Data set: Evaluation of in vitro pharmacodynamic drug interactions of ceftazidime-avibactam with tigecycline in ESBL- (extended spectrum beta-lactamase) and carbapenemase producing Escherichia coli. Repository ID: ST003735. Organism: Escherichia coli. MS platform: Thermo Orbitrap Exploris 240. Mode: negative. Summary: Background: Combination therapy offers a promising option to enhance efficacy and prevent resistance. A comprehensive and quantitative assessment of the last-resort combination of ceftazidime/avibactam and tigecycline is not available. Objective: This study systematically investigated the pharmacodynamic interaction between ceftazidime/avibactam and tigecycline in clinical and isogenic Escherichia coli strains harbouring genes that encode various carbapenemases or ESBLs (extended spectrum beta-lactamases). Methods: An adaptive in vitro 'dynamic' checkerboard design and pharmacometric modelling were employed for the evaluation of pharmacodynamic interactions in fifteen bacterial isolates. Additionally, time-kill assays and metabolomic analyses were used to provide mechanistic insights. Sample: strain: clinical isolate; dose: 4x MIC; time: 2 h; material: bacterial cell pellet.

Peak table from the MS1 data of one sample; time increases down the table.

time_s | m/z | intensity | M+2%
91 | 251.1052 | 2.3e5 | -
91 | 278.1161 | 2.2e5 | -
91 | 228.0894 | 2.2e5 | -
91 | 243.1001 | 2.2e5 | -
91 | 826.5347 | 2.1e5 | -
91 | 156.0569 | 2.1e5 | -
91 | 279.1114 | 2.0e5 | -
91 | 293.1271 | 1.9e5 | -
91 | 249.0898 | 1.9e5 | -
91 | 226.0849 | 1.8e5 | -
91 | 224.0943 | 1.8e5 | -
91 | 197.0584 | 1.6e5 | -
91 | 200.0580 | 1.5e5 | -
91 | 341.2703 | 1.3e5 | -
91 | 247.1374 | 9.4e4 | -
92 | 717.4711 | 2.4e6 | -
92 | 731.4866 | 2.0e6 | -
92 | 79.9438 | 1.9e6 | -
92 | 845.6575 | 1.5e6 | 24
92 | 76.4999 | 1.0e6 | -
92 | 185.1185 | 8.8e5 | -
92 | 255.1240 | 8.2e5 | -
92 | 645.4499 | 6.5e5 | -
92 | 161.0835 | 3.4e5 | -
92 | 743.4867 | 3.3e5 | -
92 | 188.0943 | 3.1e5 | -
92 | 77.0532 | 2.5e5 | -
92 | 327.1639 | 2.0e5 | -
92 | 663.4243 | 2.0e5 | -
92 | 195.1392 | 1.3e5 | -
92 | 747.7983 | 1.1e5 | -
92 | 747.2367 | 9.8e4 | -
93 | 145.0521 | 2.3e6 | -
93 | 200.9996 | 2.0e6 | -
93 | 133.0521 | 1.5e6 | -
93 | 91.0303 | 1.2e6 | -
93 | 131.0364 | 1.1e6 | -
93 | 679.4552 | 1.1e6 | -
93 | 665.4398 | 1.1e6 | -
93 | 118.0412 | 9.3e5 | -
93 | 120.0568 | 8.9e5 | -
93 | 124.0518 | 8.6e5 | -
93 | 132.0569 | 8.5e5 | -
93 | 163.0628 | 8.4e5 | -
93 | 147.0678 | 6.2e5 | -
93 | 82.0412 | 6.0e5 | -
93 | 202.9967 | 5.3e5 | -
93 | 215.1654 | 4.8e5 | -
93 | 82.0299 | 4.5e5 | -
93 | 96.0568 | 4.2e5 | -
93 | 148.0518 | 4.1e5 | -
93 | 105.0459 | 3.9e5 | -
93 | 277.1446 | 3.5e5 | -
93 | 735.4817 | 3.2e5 | -
93 | 341.1798 | 2.5e5 | -
93 | 162.0787 | 2.2e5 | -
93 | 148.0631 | 2.2e5 | -
93 | 285.1345 | 2.2e5 | -
93 | 313.2388 | 1.7e5 | -
93 | 643.4345 | 1.5e5 | -
93 | 676.4922 | 2.4e6 | 9
93 | 269.1396 | 2.0e6 | -
93 | 730.5399 | 1.8e6 | 13
93 | 112.9857 | 1.6e6 | -
93 | 78.0573 | 8.0e5 | -
93 | 79.6146 | 6.4e5 | -
93 | 763.5125 | 6.2e5 | -
93 | 241.1448 | 5.1e5 | -
93 | 69.0095 | 4.7e5 | -
93 | 756.5543 | 4.2e5 | -
93 | 76.6114 | 3.9e5 | -
93 | 79.3906 | 3.8e5 | -
93 | 659.4657 | 2.5e5 | -
93 | 273.1346 | 2.4e5 | -
93 | 321.1710 | 2.4e5 | -
93 | 78.1687 | 1.9e5 | -
93 | 256.1920 | 1.9e5 | -
93 | 79.5020 | 1.0e5 | -
93 | 387.2760 | 8.5e4 | -
94 | 686.4760 | 2.5e6 | -
94 | 495.2730 | 2.4e6 | -
94 | 216.9944 | 1.9e6 | -
94 | 634.4451 | 1.6e6 | 7
94 | 114.9364 | 1.5e6 | -
94 | 459.2060 | 1.3e6 | -
94 | 351.1851 | 9.6e5 | -
94 | 648.4605 | 9.6e5 | -
94 | 523.3040 | 7.7e5 | -
94 | 101.0245 | 7.4e5 | -
94 | 266.0745 | 7.3e5 | -
94 | 201.1497 | 7.1e5 | -
94 | 116.9346 | 5.9e5 | -
94 | 218.9915 | 5.8e5 | -
94 | 377.1644 | 5.6e5 | -
94 | 167.0385 | 4.8e5 | -
94 | 251.0594 | 4.8e5 | -
94 | 167.0021 | 4.6e5 | -
94 | 187.0978 | 4.1e5 | -
94 | 632.4291 | 4.0e5 | -
94 | 149.9449 | 3.9e5 | -
94 | 257.1396 | 3.9e5 | -
94 | 287.2230 | 3.8e5 | -
94 | 245.1394 | 3.5e5 | -
94 | 379.2165 | 3.5e5 | -
94 | 325.1660 | 3.4e5 | -
94 | 73.6093 | 3.1e5 | -
94 | 259.1915 | 3.0e5 | -
94 | 155.0715 | 2.8e5 | -
94 | 96.9602 | 2.8e5 | -
94 | 243.1603 | 2.7e5 | -
94 | 241.0306 | 2.6e5 | -
94 | 704.4860 | 2.3e5 | -
94 | 141.0923 | 2.2e5 | -
94 | 283.1552 | 2.2e5 | -
94 | 499.2372 | 2.2e5 | -
94 | 712.4920 | 2.1e5 | -
94 | 391.1804 | 1.9e5 | -
94 | 72.9932 | 1.9e5 | -
94 | 299.1613 | 1.9e5 | -
94 | 183.1392 | 1.9e5 | -
94 | 658.4445 | 1.8e5 | -
94 | 267.0907 | 1.8e5 | -
94 | 324.2182 | 1.7e5 | -
94 | 203.9397 | 1.6e5 | -
94 | 732.5186 | 1.5e5 | -
94 | 197.0829 | 1.3e5 | -
94 | 173.1184 | 2.5e6 | -
94 | 187.1341 | 1.8e6 | -
94 | 212.8349 | 1.5e6 | -
94 | 183.1028 | 1.4e6 | -
94 | 123.9022 | 1.3e6 | -
94 | 163.0766 | 1.3e6 | -
94 | 228.1606 | 1.1e6 | -
94 | 157.0872 | 1.0e6 | -
94 | 125.0358 | 1.0e6 | -
94 | 200.0930 | 9.9e5 | -
94 | 169.0984 | 9.8e5 | -
94 | 227.1290 | 9.2e5 | -
94 | 205.0871 | 8.1e5 | -
94 | 85.0296 | 8.0e5 | -
94 | 194.9739 | 7.5e5 | -
94 | 492.3098 | 7.5e5 | -
94 | 221.1184 | 7.0e5 | -
94 | 147.9467 | 6.9e5 | -
94 | 259.1088 | 6.8e5 | -
94 | 169.0872 | 6.7e5 | -
94 | 159.1028 | 6.7e5 | -
94 | 199.0977 | 5.6e5 | -
94 | 207.0122 | 5.5e5 | -
94 | 213.1134 | 5.4e5 | -
94 | 125.9005 | 5.1e5 | -
94 | 215.1290 | 5.0e5 | -
94 | 156.1031 | 4.8e5 | -
94 | 371.1172 | 4.5e5 | -
94 | 217.1446 | 4.2e5 | -
94 | 277.1229 | 4.2e5 | -
94 | 211.0977 | 4.2e5 | -
94 | 201.1134 | 4.0e5 | -
94 | 229.1446 | 3.8e5 | -
94 | 199.1090 | 3.6e5 | -
94 | 227.0926 | 3.5e5 | -
94 | 353.1977 | 3.5e5 | -
94 | 196.9721 | 3.3e5 | -
94 | 237.1134 | 3.0e5 | -
94 | 285.1821 | 2.9e5 | -
94 | 125.8992 | 2.9e5 | -
94 | 275.1402 | 2.7e5 | -
94 | 231.1602 | 2.6e5 | -
94 | 127.0766 | 2.6e5 | -
94 | 197.1185 | 2.5e5 | -
94 | 235.0977 | 2.3e5 | -
94 | 243.1239 | 2.2e5 | -
94 | 225.1133 | 2.0e5 | -
94 | 271.1553 | 2.0e5 | -
94 | 167.1079 | 2.0e5 | -
94 | 71.0139 | 1.8e5 | -
94 | 245.1759 | 1.8e5 | -
94 | 193.0871 | 1.4e5 | -
94 | 285.2073 | 1.3e5 | -
95 | 223.7985 | 1.8e6 | -
95 | 221.8007 | 1.6e6 | -
95 | 214.8329 | 1.6e6 | -
95 | 225.7960 | 9.0e5 | -
95 | 325.1196 | 6.5e5 | -
95 | 480.3101 | 2.6e5 | -
95 | 136.8632 | 1.7e5 | -
95 | 476.2785 | 1.3e5 | -
95 | 167.0715 | 1.0e5 | -
96 | 438.2632 | 4.3e5 | -
96 | 241.0832 | 3.5e5 | -
96 | 233.0932 | 3.3e5 | -
96 | 466.2944 | 3.1e5 | -
96 | 214.1450 | 2.2e5 | -
96 | 158.8711 | 8.0e4 | -
96 | 153.0671 | 8.0e4 | -
96 | 229.1558 | 7.5e4 | -
96 | 158.0905 | 7.1e4 | -
97 | 424.2476 | 1.1e6 | -
97 | 199.0072 | 9.1e4 | -
97 | 137.0245 | 7.9e4 | -
